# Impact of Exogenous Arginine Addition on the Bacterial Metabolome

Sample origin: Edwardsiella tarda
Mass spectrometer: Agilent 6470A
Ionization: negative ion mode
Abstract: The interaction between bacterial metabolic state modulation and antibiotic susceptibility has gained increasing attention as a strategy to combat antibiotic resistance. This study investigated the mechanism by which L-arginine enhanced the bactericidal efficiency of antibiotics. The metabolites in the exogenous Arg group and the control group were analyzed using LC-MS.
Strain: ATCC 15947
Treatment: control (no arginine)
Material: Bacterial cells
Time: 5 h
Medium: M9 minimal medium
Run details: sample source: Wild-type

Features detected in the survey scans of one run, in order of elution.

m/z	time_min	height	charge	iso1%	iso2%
573.2058	7.05	1.8e6	1	28	-
510.9860	7.05	1.0e6	1	46	-
641.1932	7.05	8.9e5	-	-	-
505.2182	7.06	6.4e6	1	23	-
269.2120	7.06	3.7e6	1	16	-
483.2723	7.06	1.0e6	-	-	-
257.1755	7.07	4.5e6	1	14	-
279.1573	7.07	1.8e6	-	-	-
222.0764	7.07	1.2e6	-	-	-
311.1284	7.07	9.7e5	-	-	-
503.2385	7.07	8.9e5	-	-	-
449.2306	7.08	2.1e6	1	22	-
249.1127	7.10	2.8e6	-	-	-
436.2545	7.10	1.6e6	-	-	-
213.1489	7.11	4.0e6	1	14	-
480.2727	7.11	2.0e6	1	28	-
281.1364	7.11	1.7e6	-	-	-
395.2197	7.11	1.2e6	-	-	-
602.2324	7.12	1.1e6	-	-	-
468.2607	7.12	9.1e5	-	-	-
435.2510	7.13	6.4e6	-	-	-
543.2957	7.13	1.1e6	-	-	-
241.1804	7.14	1.6e6	-	-	-
293.1392	7.14	6.9e5	-	-	-
313.0781	7.15	1.0e6	-	-	-
113.0072	7.15	9.0e5	-	-	-
396.2418	7.17	1.9e6	1	23	-
287.1213	7.17	8.6e5	-	-	-
208.0971	7.18	1.0e6	-	-	-
667.2457	7.19	1.8e6	1	35	-
365.2176	7.19	1.2e6	-	-	-
463.0973	7.19	7.5e5	-	-	-
237.1160	7.19	7.1e5	-	-	-
599.2579	7.20	4.3e6	1	31	6
327.2172	7.20	1.3e6	-	-	-
438.2261	7.21	1.8e6	-	-	-
327.2649	7.21	7.3e5	-	-	-
295.2637	7.22	4.9e6	1	22	-
263.1439	7.22	8.0e5	-	-	-
534.2445	7.23	4.0e6	1	27	-
418.9734	7.23	1.6e6	-	-	-
115.8208	7.23	1.5e6	-	-	-
602.2327	7.23	1.1e6	1	23	-
339.1663	7.23	1.0e6	-	-	-
496.2677	7.23	1.0e6	-	-	-
462.9637	7.23	9.8e5	-	-	-
288.0849	7.26	1.5e6	-	-	-
277.1804	7.26	1.4e6	-	-	-
356.0723	7.26	1.3e6	-	-	-
334.0904	7.26	1.1e6	-	-	-
735.2336	7.26	8.8e5	-	-	-
451.2464	7.27	1.2e6	1	23	-
533.2756	7.27	8.5e5	-	-	-
463.4651	7.27	8.3e5	-	-	-
463.3148	7.27	8.2e5	-	-	-
521.2406	7.27	7.7e5	-	-	-
198.9308	7.28	2.1e6	-	-	-
160.9756	7.28	2.0e6	-	-	-
113.9876	7.28	1.9e6	-	-	-
423.2151	7.28	9.4e5	-	-	-
114.9886	7.28	8.0e5	-	-	-
478.2567	7.29	2.3e6	1	25	-
494.2880	7.29	1.6e6	1	27	-
411.2472	7.31	3.7e6	1	20	-
479.2347	7.31	8.7e5	-	-	-
492.2726	7.34	2.2e6	1	22	-
134.8637	7.34	7.0e5	-	-	-
378.9179	7.35	3.5e6	1	8	-
116.9196	7.36	4.8e6	-	-	-
247.1698	7.36	1.2e6	-	-	-
173.9252	7.36	1.1e6	-	-	-
242.9431	7.37	5.7e6	-	-	-
482.2880	7.37	2.1e6	1	25	-
588.8974	7.37	1.9e6	-	-	-
277.1440	7.37	1.8e6	1	20	-
239.0667	7.38	9.7e5	-	-	-
329.1753	7.39	2.7e6	1	22	-
271.1911	7.39	1.6e6	-	-	-
455.2734	7.39	1.1e6	-	-	-
505.2180	7.41	2.9e6	1	23	-
494.2880	7.42	1.9e6	1	29	-
432.3326	7.42	8.7e5	-	-	-
573.2058	7.42	7.9e5	-	-	-
265.1594	7.43	7.9e5	-	-	-
505.2802	7.43	7.2e5	-	-	-
215.1645	7.44	3.3e6	1	14	-
283.1523	7.44	1.3e6	-	-	-
464.2024	7.45	5.4e6	1	19	-
199.1695	7.45	2.2e6	1	14	-
532.1900	7.45	1.4e6	1	24	-
600.1780	7.45	8.3e5	-	-	-
267.1963	7.46	3.2e6	1	16	-
300.2539	7.47	2.0e6	1	19	-
446.9053	7.48	2.0e6	-	-	-
464.2410	7.48	1.1e6	-	-	-
520.9095	7.49	2.9e6	-	-	-
357.2391	7.49	1.9e6	1	19	-
449.2305	7.49	1.2e6	1	22	-
317.9507	7.49	1.0e6	-	-	-
328.2124	7.49	7.9e5	-	-	-
315.2534	7.49	7.5e5	-	-	-
294.9529	7.49	6.9e5	-	-	-
452.9224	7.50	4.7e6	-	-	-
494.2520	7.50	1.8e6	1	24	-
427.2094	7.52	7.6e5	-	-	-
463.2469	7.53	1.7e6	-	-	-
514.8925	7.53	1.4e6	-	-	-
311.2224	7.53	1.0e6	1	19	-
112.9628	7.53	8.5e5	-	-	-
337.1992	7.56	2.9e6	1	20	-
405.1865	7.56	7.0e5	-	-	-
112.9865	7.57	4.2e6	-	-	-
329.1754	7.57	3.0e6	1	21	-
508.2672	7.57	1.6e6	1	27	-
450.2707	7.59	6.3e6	1	19	-
284.2228	7.59	5.8e6	1	16	-
269.1544	7.59	2.4e6	1	23	-
453.2618	7.59	2.3e6	1	22	-
183.1744	7.59	1.3e6	-	-	-
404.2646	7.59	1.2e6	1	19	-
536.2163	7.59	1.1e6	1	43	-
552.2188	7.60	4.4e6	1	24	-
112.9893	7.60	1.0e6	-	-	-
642.1886	7.60	9.8e5	1	26	-
574.2006	7.60	9.4e5	-	-	-
113.0064	7.60	9.2e5	-	-	-
620.2067	7.60	7.6e5	-	-	-
464.2025	7.62	5.7e6	1	20	-
532.1901	7.62	1.6e6	1	28	-
199.1695	7.62	9.8e5	-	-	-
465.2618	7.63	2.3e6	-	-	-
480.2731	7.63	1.1e6	1	22	-
600.1779	7.63	8.1e5	-	-	-
440.2412	7.66	5.0e6	1	23	-
300.2539	7.67	2.8e6	1	18	-
368.2411	7.67	8.3e5	-	-	-
508.2287	7.67	7.2e5	-	-	-
324.1786	7.69	2.1e6	1	19	-
214.0477	7.70	1.0e6	-	-	-
626.1936	7.71	5.0e6	1	24	6
522.1556	7.71	2.7e6	1	30	11
105.5578	7.71	2.5e6	-	-	-
480.1893	7.71	2.1e6	1	22	32
694.1814	7.71	2.0e6	1	32	-
845.4712	7.71	1.2e6	1	46	-
105.5600	7.71	1.1e6	-	-	-
867.4528	7.71	1.0e6	1	42	-
762.1691	7.71	9.6e5	1	29	-
552.1886	7.71	9.5e5	-	-	-
620.1770	7.71	7.5e5	-	-	-
315.2534	7.72	8.0e5	-	-	-
478.2567	7.73	3.8e6	1	23	-
577.2528	7.73	8.0e5	-	-	-
479.0158	7.73	6.9e5	-	-	-
535.2784	7.74	1.9e6	1	24	-
285.2067	7.75	1.0e6	-	-	-
241.1803	7.75	9.9e5	-	-	-
605.1693	7.75	8.1e5	1	30	-
144.9222	7.77	4.1e6	-	-	-
451.2823	7.79	2.0e6	1	24	-
165.0397	7.79	1.6e6	-	-	-
582.8804	7.79	9.4e5	-	-	-
479.2407	7.80	1.5e6	1	23	-
656.8853	7.80	9.0e5	-	-	-
339.2146	7.83	2.1e6	1	16	-
521.2127	7.83	9.2e5	1	22	-
494.2879	7.83	7.1e5	1	29	-
410.2307	7.85	3.4e6	1	20	-
199.1694	7.86	1.9e6	-	-	-
435.1755	7.87	1.9e6	1	21	-
626.1935	7.88	5.1e6	1	25	7
105.5577	7.88	3.2e6	-	-	-
522.1555	7.88	3.2e6	1	29	12
694.1812	7.88	2.4e6	1	26	-
845.4709	7.88	1.9e6	1	43	-
867.4530	7.88	1.3e6	1	41	-
762.1689	7.88	1.0e6	-	-	-
552.1885	7.88	1.0e6	-	-	-
293.1791	7.88	8.0e5	-	-	-
549.3300	7.88	7.2e5	-	-	-
548.1772	7.88	6.9e5	-	-	-
480.1892	7.89	2.3e6	1	21	34
105.5600	7.89	1.5e6	-	-	-
196.0370	7.89	8.2e5	-	-	-
620.1761	7.89	7.2e5	-	-	-
295.0967	7.90	7.8e5	-	-	-
534.2443	7.91	6.5e6	1	24	4
602.2320	7.91	1.6e6	1	26	-
479.2602	7.91	1.0e6	-	-	-
450.2250	7.92	1.1e6	1	21	-
533.2629	7.92	9.7e5	1	24	-
670.2198	7.92	8.4e5	1	25	-
577.2526	7.92	7.2e5	1	32	-
295.2272	7.94	1.1e6	1	19	-
605.1692	7.96	9.9e5	1	28	-
361.1326	7.96	7.0e5	-	-	-
379.1886	7.97	2.5e6	1	18	-
276.1600	7.97	1.3e6	1	18	-
552.2575	7.97	8.6e5	-	-	-
393.2491	8.00	4.1e6	1	21	-
